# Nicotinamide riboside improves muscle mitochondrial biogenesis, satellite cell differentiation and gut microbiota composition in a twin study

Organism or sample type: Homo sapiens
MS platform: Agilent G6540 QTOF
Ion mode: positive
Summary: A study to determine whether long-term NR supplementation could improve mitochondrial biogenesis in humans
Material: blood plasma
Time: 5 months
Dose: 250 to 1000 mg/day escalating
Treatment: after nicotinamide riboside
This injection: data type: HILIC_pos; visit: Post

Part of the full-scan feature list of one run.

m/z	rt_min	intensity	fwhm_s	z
428.382	4.65	6.8e2	14	-
497.423	4.65	6.6e2	9	-
230.159	4.65	6.4e2	6	-
234.221	4.65	4.7e2	5	-
378.329	4.66	4.8e2	5	-
469.389	4.66	4.8e2	4	-
381.341	4.66	4.2e2	7	-
193.142	4.67	7.0e2	21	-
413.265	4.68	6.2e2	3	-
406.331	4.68	5.8e2	4	-
369.295	4.69	6.0e2	15	-
1416.725	4.70	1.0e3	9	-
1348.739	4.70	1.0e3	9	-
804.841	4.70	8.4e2	10	-
908.826	4.70	4.3e2	11	-
399.306	4.71	1.2e3	9	1
1213.266	4.71	8.2e2	9	-
1009.304	4.71	6.6e2	8	-
54.924	4.71	4.5e2	7	-
304.101	4.72	1.3e3	2	-
501.372	4.72	5.1e2	5	-
473.342	4.72	5.0e2	9	-
443.333	4.73	1.1e3	10	-
975.812	4.73	9.0e2	9	-
457.346	4.73	8.4e2	7	-
736.849	4.73	6.1e2	5	-
160.969	4.73	4.1e2	4	-
1076.788	4.74	1.1e3	7	1
1213.764	4.74	5.4e2	7	-
1519.193	4.74	5.2e2	4	-
561.397	4.74	3.9e2	6	-
1043.799	4.75	9.9e2	10	-
1587.692	4.75	8.0e2	7	1
92.980	4.75	7.5e2	5	-
413.320	4.75	6.1e2	6	-
531.382	4.75	6.0e2	5	-
1485.213	4.75	4.4e2	8	2
217.105	4.76	1.2e3	17	-
839.836	4.76	9.2e2	10	1
487.357	4.76	7.4e2	5	-
385.291	4.76	6.5e2	7	-
65.603	4.76	4.0e2	4	-
907.325	4.76	3.7e2	5	-
1349.740	4.76	3.7e2	9	-
1008.803	4.77	1.2e3	9	1
429.315	4.77	7.7e2	6	-
1383.233	4.77	6.1e2	7	-
1179.268	4.77	5.6e2	7	-
575.408	4.77	4.1e2	4	-
140.069	4.78	1.5e3	14	-
355.280	4.78	9.9e2	7	-
1552.699	4.78	9.5e2	8	-
1043.295	4.78	6.2e2	9	-
1315.240	4.78	6.0e2	9	2
1553.192	4.78	5.8e2	9	-
1349.237	4.78	5.7e2	7	-
1281.255	4.78	5.7e2	8	-
1587.191	4.78	5.6e2	7	-
341.267	4.78	4.6e2	11	-
430.161	4.78	4.1e2	6	-
1144.775	4.79	1.6e3	8	-
1280.753	4.79	1.5e3	9	-
1212.762	4.79	1.4e3	7	-
1484.714	4.79	1.0e3	8	-
65.019	4.79	8.7e2	12	-
1417.226	4.79	6.8e2	8	-
1519.212	4.79	6.8e2	4	2
1281.244	4.79	5.6e2	5	-
1077.293	4.79	5.5e2	8	-
259.150	4.79	5.1e2	7	-
839.341	4.79	4.0e2	9	-
873.325	4.79	3.9e2	6	-
249.158	4.79	3.8e2	5	-
940.814	4.80	1.3e3	9	1
872.829	4.80	1.1e3	9	-
907.828	4.80	9.2e2	11	-
1179.776	4.80	8.7e2	10	-
210.160	4.80	5.7e2	27	-
1451.218	4.80	5.4e2	8	2
772.850	4.80	5.1e2	9	-
245.134	4.80	3.7e2	7	-
215.124	4.81	5.8e2	5	-
131.161	4.81	4.2e2	4	-
1440.688	4.81	3.8e2	5	-
1356.739	4.82	5.0e2	5	-
1288.741	4.82	4.4e2	4	-
1424.723	4.82	3.8e2	4	-
173.079	4.83	1.8e3	20	-
948.810	4.83	6.1e2	6	-
1084.784	4.83	5.9e2	8	-
1304.710	4.83	5.7e2	6	-
1372.698	4.83	5.5e2	6	-
273.167	4.83	5.2e2	12	-
1016.798	4.83	4.8e2	9	-
1105.767	4.83	4.4e2	4	-
203.065	4.83	4.0e2	6	-
1576.657	4.83	3.9e2	3	-
1560.698	4.83	3.8e2	3	-
1100.750	4.84	8.5e2	4	-
896.794	4.84	8.0e2	12	-
360.323	4.84	7.9e2	16	-
559.515	4.84	7.7e2	20	-
1032.769	4.84	7.3e2	6	-
1236.729	4.84	7.0e2	6	-
183.110	4.84	6.9e2	4	-
255.098	4.84	6.0e2	4	-
227.174	4.84	5.0e2	4	-
744.856	4.84	4.8e2	4	-
1152.773	4.84	4.1e2	6	-
279.203	4.84	3.9e2	12	-
608.874	4.85	1.4e3	12	-
540.887	4.85	1.2e3	5	-
964.778	4.85	9.0e2	10	-
308.294	4.85	6.6e2	9	-
208.133	4.85	6.2e2	5	-
658.510	4.85	6.2e2	3	-
1168.739	4.85	6.1e2	7	-
1304.723	4.85	4.8e2	7	-
830.804	4.85	4.8e2	6	-
1220.757	4.85	4.4e2	8	-
289.292	4.85	3.7e2	6	-
116.071	4.86	6.4e2	5	-
72.081	4.86	5.8e2	5	-
234.220	4.86	4.4e2	7	-
79.990	4.87	8.9e2	6	-
226.159	4.87	8.2e2	9	-
570.456	4.88	1.5e3	79	-
133.032	4.88	1.5e3	2	-
329.996	4.88	1.4e3	3	-
397.984	4.88	1.1e3	2	-
136.111	4.88	7.6e2	5	-
658.507	4.88	7.3e2	7	-
941.877	4.88	6.3e2	3	-
737.918	4.88	5.6e2	3	-
414.270	4.88	4.6e2	5	-
130.159	4.89	1.9e3	92	-
194.022	4.89	1.7e3	3	-
160.097	4.89	1.6e3	3	-
533.958	4.89	8.5e2	3	-
805.909	4.89	8.5e2	3	-
669.931	4.89	7.7e2	3	-
333.301	4.89	4.3e2	8	-
144.102	4.90	1.0e3	4	-
685.431	4.90	4.6e2	9	-
265.191	4.90	3.9e2	6	-
692.832	4.91	1.1e3	12	-
439.382	4.91	8.4e2	85	-
377.325	4.91	7.1e2	12	-
266.223	4.91	6.5e2	7	-
378.322	4.91	5.2e2	12	-
513.416	4.91	5.2e2	13	-
363.305	4.91	5.2e2	5	-
225.129	4.91	4.4e2	7	-
469.392	4.91	4.3e2	26	-
557.444	4.92	5.1e2	13	-
109.075	4.92	4.0e2	21	-
526.430	4.93	2.0e3	52	-
452.393	4.93	1.8e3	22	-
760.819	4.93	1.0e3	9	-
828.806	4.93	8.7e2	10	-
558.855	4.93	7.0e2	12	-
450.316	4.93	4.7e2	16	-
322.286	4.93	4.5e2	16	-
694.829	4.93	4.2e2	10	-
216.923	4.94	2.0e3	10	-
352.898	4.94	1.3e3	9	-
250.177	4.94	1.2e3	14	-
488.870	4.94	1.2e3	12	-
420.884	4.94	1.2e3	12	-
556.857	4.94	1.1e3	7	-
380.336	4.94	9.9e2	17	-
624.845	4.94	8.3e2	12	-
316.318	4.94	3.9e2	13	-
676.863	4.94	3.8e2	10	-
422.881	4.95	4.6e2	12	-
265.114	4.95	4.5e2	10	-
133.076	4.95	4.1e2	7	-
409.369	4.95	4.0e2	14	-
103.955	4.96	2.1e3	14	-
259.152	4.96	4.9e2	6	-
490.867	4.96	4.8e2	10	-
384.350	4.96	3.9e2	8	-
818.779	4.96	3.7e2	9	-
480.836	4.96	3.7e2	6	-
413.266	4.97	1.4e3	11	-
105.954	4.97	8.7e2	16	-
243.288	4.97	8.2e2	7	-
218.920	4.97	7.9e2	7	-
284.911	4.97	6.8e2	8	-
571.459	4.97	6.6e2	19	-
157.134	4.97	4.6e2	23	-
139.123	4.98	1.1e3	12	-
537.535	4.98	6.7e2	25	-
497.422	4.98	6.0e2	18	-
425.367	4.98	4.1e2	29	-
283.174	4.99	5.1e2	4	-
541.446	4.99	4.7e2	23	-
311.314	4.99	4.5e2	9	-
309.227	4.99	3.9e2	10	-
139.048	5.01	5.0e2	7	-
361.326	5.01	4.0e2	4	-
364.339	5.02	9.4e2	24	-
156.113	5.02	4.6e2	9	-
312.326	5.02	4.6e2	7	-
111.091	5.02	3.8e2	5	-
370.957	5.03	9.3e2	2	-
227.175	5.03	7.6e2	7	-
272.955	5.03	7.2e2	4	-
468.388	5.04	1.6e3	25	-
234.982	5.04	1.3e3	4	-
270.958	5.04	1.2e3	5	-
212.146	5.04	7.3e2	12	-
215.133	5.04	3.9e2	5	-
761.044	5.05	2.0e3	2	1
259.005	5.05	2.0e3	4	-
178.087	5.05	1.8e3	4	-
326.991	5.05	1.1e3	4	-
382.377	5.05	9.8e2	13	-
470.998	5.05	8.0e2	2	-
615.484	5.05	4.5e2	18	-
348.972	5.06	1.2e3	4	-
129.102	5.06	8.7e2	5	-
251.181	5.06	5.6e2	11	-
409.368	5.06	5.6e2	3	-
165.113	5.06	4.5e2	4	-
239.149	5.07	7.2e2	12	-
125.032	5.07	5.5e2	20	-
122.054	5.07	5.1e2	10	-
310.310	5.08	1.3e3	21	-
435.319	5.08	6.1e2	12	-
295.214	5.08	6.0e2	4	-
430.913	5.08	4.2e2	3	-
241.155	5.09	1.7e3	25	-
512.414	5.09	1.1e3	89	-
158.068	5.09	8.0e2	4	-
174.124	5.09	7.0e2	11	-
362.927	5.09	6.2e2	7	-
352.895	5.09	4.6e2	4	-
145.098	5.09	4.3e2	5	-
128.082	5.09	4.0e2	11	-
155.118	5.10	5.3e2	7	-
114.055	5.10	5.3e2	3	-
218.920	5.10	5.0e2	4	-
219.024	5.10	4.6e2	2	-
391.284	5.11	9.6e2	23	-
79.989	5.11	9.3e2	4	-
600.466	5.11	7.4e2	16	-
215.138	5.11	6.6e2	10	-
284.910	5.11	6.3e2	14	-
170.129	5.11	5.3e2	6	-
179.127	5.11	4.9e2	4	-
171.149	5.11	4.7e2	5	-
140.068	5.12	2.0e3	4	-
496.420	5.12	1.3e3	60	-
298.025	5.12	1.3e3	2	-
55.054	5.12	1.1e3	2	-
266.171	5.12	4.9e2	13	-
134.967	5.12	4.3e2	14	-
115.086	5.12	4.2e2	5	-
294.939	5.13	9.9e2	9	-
130.087	5.13	8.5e2	2	-
501.197	5.13	5.6e2	4	-
242.223	5.13	4.4e2	9	-
158.964	5.14	2.1e3	7	-
296.009	5.14	1.9e3	3	-
217.993	5.14	1.3e3	3	-
60.080	5.14	1.1e3	3	-
156.948	5.14	6.3e2	4	-
103.039	5.14	5.9e2	2	-
363.996	5.14	5.5e2	2	-
644.492	5.14	4.6e2	36	-
154.026	5.15	2.0e3	3	-
430.159	5.15	1.8e3	5	-
359.123	5.15	1.4e3	5	-
114.065	5.15	6.1e2	11	-
224.095	5.15	4.4e2	7	-
395.356	5.16	7.4e2	15	-
628.497	5.16	5.9e2	8	-
59.060	5.16	5.5e2	6	-
295.208	5.16	5.2e2	6	-
152.101	5.16	4.0e2	11	-
288.289	5.17	1.1e3	34	-
142.097	5.17	6.5e2	4	-
336.311	5.17	5.7e2	13	-
664.453	5.17	4.0e2	12	-
173.130	5.17	3.8e2	4	-
168.064	5.18	6.5e2	5	-
119.016	5.18	6.4e2	2	-
378.328	5.18	5.1e2	4	-
571.463	5.18	4.9e2	7	-
196.144	5.18	4.2e2	7	-
300.203	5.18	3.9e2	7	-
424.362	5.20	1.5e3	29	-
707.491	5.20	6.1e2	6	1
173.079	5.21	1.5e3	7	-
339.345	5.21	8.7e2	4	-
251.183	5.21	7.2e2	19	-
209.137	5.21	4.9e2	13	-
226.187	5.21	4.3e2	7	-
227.175	5.22	7.7e2	12	-
312.325	5.22	4.5e2	9	-
109.076	5.22	4.5e2	17	-
352.895	5.22	3.7e2	4	-
382.378	5.23	8.6e2	12	-
133.083	5.23	5.3e2	5	-
322.285	5.23	4.5e2	10	-
165.112	5.24	5.0e2	9	-
171.151	5.24	3.8e2	6	-
395.352	5.25	4.9e2	6	-
196.128	5.25	4.7e2	6	-
242.222	5.25	4.4e2	10	-
227.152	5.25	3.9e2	7	-
132.102	5.26	1.3e3	10	-
245.160	5.26	7.5e2	3	-
450.317	5.26	5.3e2	30	-
308.291	5.26	5.3e2	6	-
316.321	5.26	5.1e2	15	-
336.315	5.26	4.6e2	13	-
196.124	5.26	4.1e2	12	-
212.173	5.26	3.8e2	6	-
241.158	5.27	7.1e2	4	-
571.457	5.27	4.8e2	10	-
281.196	5.27	4.0e2	7	-
601.471	5.27	3.7e2	4	-
140.068	5.28	1.5e3	4	-
614.482	5.28	1.0e3	42	-
220.030	5.28	6.4e2	2	-
145.098	5.28	5.7e2	11	-
138.057	5.28	4.7e2	11	-
383.398	5.28	4.7e2	5	-
385.120	5.29	8.8e2	4	-
333.297	5.29	6.7e2	2	-
155.081	5.29	5.0e2	12	-
407.334	5.29	4.7e2	6	-
171.185	5.29	4.2e2	10	-
685.435	5.30	9.9e2	20	-
173.130	5.30	5.5e2	7	-
392.290	5.30	5.3e2	22	-
237.170	5.31	7.4e2	25	-
225.131	5.31	7.2e2	10	-
472.172	5.31	5.6e2	2	-
198.160	5.31	5.2e2	10	-
157.170	5.31	4.6e2	12	-
528.194	5.31	4.5e2	15	-
478.225	5.31	3.7e2	3	-
359.125	5.32	1.6e3	7	-
599.232	5.32	9.2e2	4	1
195.184	5.32	6.7e2	7	-
378.322	5.32	4.9e2	6	-
615.484	5.32	3.8e2	37	-
123.044	5.33	2.1e3	3	-
359.123	5.33	1.7e3	17	-
501.196	5.33	1.6e3	4	-
416.146	5.33	1.3e3	18	1
119.049	5.33	1.1e3	2	-
294.033	5.33	6.4e2	2	-
432.119	5.33	6.0e2	5	-
351.328	5.33	4.3e2	6	-
222.036	5.33	3.9e2	3	-
105.074	5.34	5.8e2	17	-
457.159	5.34	5.0e2	16	-
409.371	5.34	4.6e2	7	-
212.173	5.35	5.8e2	5	-
300.201	5.35	4.7e2	7	-
266.223	5.35	4.4e2	3	-
413.266	5.36	1.9e3	23	-
250.178	5.36	8.3e2	26	-
82.945	5.36	7.7e2	12	-
330.096	5.36	5.4e2	13	-
158.092	5.36	4.2e2	15	-
585.469	5.36	3.8e2	9	-
153.138	5.36	3.8e2	8	-
276.142	5.37	1.3e3	4	-
406.328	5.37	1.1e3	14	-
56.049	5.37	9.3e2	18	-
114.055	5.37	7.4e2	16	-
288.087	5.37	5.9e2	13	-
174.122	5.37	4.9e2	4	-
165.111	5.37	4.0e2	7	-
222.112	5.38	1.1e3	31	-
334.135	5.38	5.1e2	15	-
111.092	5.38	4.7e2	6	-
80.948	5.39	1.8e3	12	-
413.082	5.39	1.3e3	10	-
502.198	5.39	5.4e2	15	-
148.096	5.39	4.7e2	10	-
569.378	5.39	4.6e2	12	-
226.159	5.40	8.2e2	24	-
256.174	5.40	6.2e2	6	-
144.102	5.41	2.2e3	4	-
220.031	5.41	1.5e3	11	-
362.330	5.41	4.3e2	13	-
289.073	5.41	4.0e2	11	-
115.085	5.41	4.0e2	7	-
266.172	5.42	8.9e2	11	-
145.098	5.42	7.0e2	12	-
163.060	5.42	4.8e2	13	-
265.024	5.42	3.9e2	13	-
180.087	5.43	1.8e3	13	-
376.297	5.43	8.4e2	10	-
